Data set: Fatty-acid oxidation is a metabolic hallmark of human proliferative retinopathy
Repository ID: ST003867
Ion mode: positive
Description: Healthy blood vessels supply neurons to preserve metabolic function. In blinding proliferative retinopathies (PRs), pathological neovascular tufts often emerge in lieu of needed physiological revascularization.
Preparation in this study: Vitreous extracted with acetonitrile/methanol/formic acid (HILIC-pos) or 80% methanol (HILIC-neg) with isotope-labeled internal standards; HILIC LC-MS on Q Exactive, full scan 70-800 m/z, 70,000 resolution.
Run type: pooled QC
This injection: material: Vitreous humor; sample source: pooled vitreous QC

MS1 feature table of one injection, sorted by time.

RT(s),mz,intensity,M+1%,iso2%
786,125.987,1.2e6,-,-
786,217.107,6.4e5,-,-
787,173.081,9.8e4,-,-
788,141.001,1.1e6,-,-
792,114.092,5.5e5,-,-
793,214.085,1.1e5,-,-
795,149.024,8.5e5,-,-
795,217.107,6.9e5,-,-
795,84.960,3.8e5,-,-
798,214.085,1.3e5,-,-
800,217.107,6.4e5,-,-
803,125.987,1.2e6,-,-
805,214.085,1.1e5,-,-
806,214.094,9.0e4,-,-
808,149.024,8.0e5,-,-
808,214.085,1.1e5,-,-
809,173.081,1.1e5,-,-
811,125.987,1.2e6,-,-
813,214.085,1.2e5,-,-
815,214.085,1.1e5,-,-
816,217.107,6.8e5,-,-
816,129.103,8.0e4,-,-
816,125.987,1.1e6,-,-
821,214.085,1.2e5,-,-
822,217.107,6.7e5,-,-
822,173.081,9.5e4,-,-
823,141.001,1.0e6,-,-
824,149.024,8.3e5,-,-
824,214.096,1.3e5,-,-
825,125.987,1.2e6,-,-
825,173.081,9.0e4,-,-
831,125.987,1.2e6,-,-
831,214.085,1.1e5,-,-
832,217.107,7.1e5,-,-
832,173.081,9.5e4,-,-
834,173.081,9.8e4,-,-
839,195.102,1.8e5,-,-
841,214.085,1.1e5,-,-
842,141.001,1.1e6,-,-
842,118.065,6.3e5,-,-
842,173.081,1.1e5,-,-
842,125.987,1.1e6,-,-
844,217.107,6.7e5,-,-
847,214.085,1.1e5,-,-
849,125.987,1.2e6,-,-
850,214.086,1.1e5,-,-
852,125.987,1.2e6,-,-
852,217.107,6.5e5,-,-
852,214.085,1.1e5,-,-
855,173.081,9.8e4,-,-
856,217.107,6.5e5,-,-
860,214.096,1.4e5,-,-
861,173.081,1.1e5,-,-
861,214.085,1.1e5,-,-
863,214.085,1.3e5,-,-
863,217.107,6.8e5,-,-
864,173.081,1.0e5,-,-
866,214.085,1.2e5,-,-
872,217.107,6.4e5,-,-
872,141.001,1.0e6,-,-
874,217.107,6.1e5,-,-
877,214.085,1.2e5,-,-
880,217.107,6.8e5,-,-
882,141.001,1.1e6,-,-
885,217.107,7.3e5,-,-
885,173.081,9.8e4,-,-
885,214.085,1.1e5,-,-
889,214.096,1.3e5,-,-
890,173.081,9.8e4,-,-
893,217.107,6.6e5,-,-
893,214.085,1.1e5,-,-
895,217.107,6.4e5,-,-
895,143.959,1.1e5,-,-
896,121.966,3.8e5,-,-
896,103.956,3.5e5,-,-
896,97.969,2.1e5,-,-
896,98.512,2.0e5,-,-
896,172.957,1.9e5,-,-
896,105.954,1.8e5,-,-
896,145.986,1.8e5,-,-
896,123.965,1.7e5,-,-
896,287.890,1.3e5,-,-
896,131.930,1.0e5,-,-
897,110.020,1.8e5,-,-
897,139.988,1.3e5,-,-
897,186.981,9.8e4,-,-
900,144.982,1.5e6,-,-
900,490.819,2.6e5,-,-
900,467.803,8.4e4,-,-
901,195.102,1.8e5,-,-
903,141.001,1.0e6,-,-
904,84.960,3.7e5,-,-
904,195.123,2.0e5,-,-
905,173.081,1.0e5,-,-
905,149.024,8.8e5,-,-
905,217.107,7.5e5,-,-
906,125.987,1.2e6,-,-
907,214.085,1.2e5,-,-
907,173.081,9.3e4,-,-
910,173.081,9.5e4,-,-
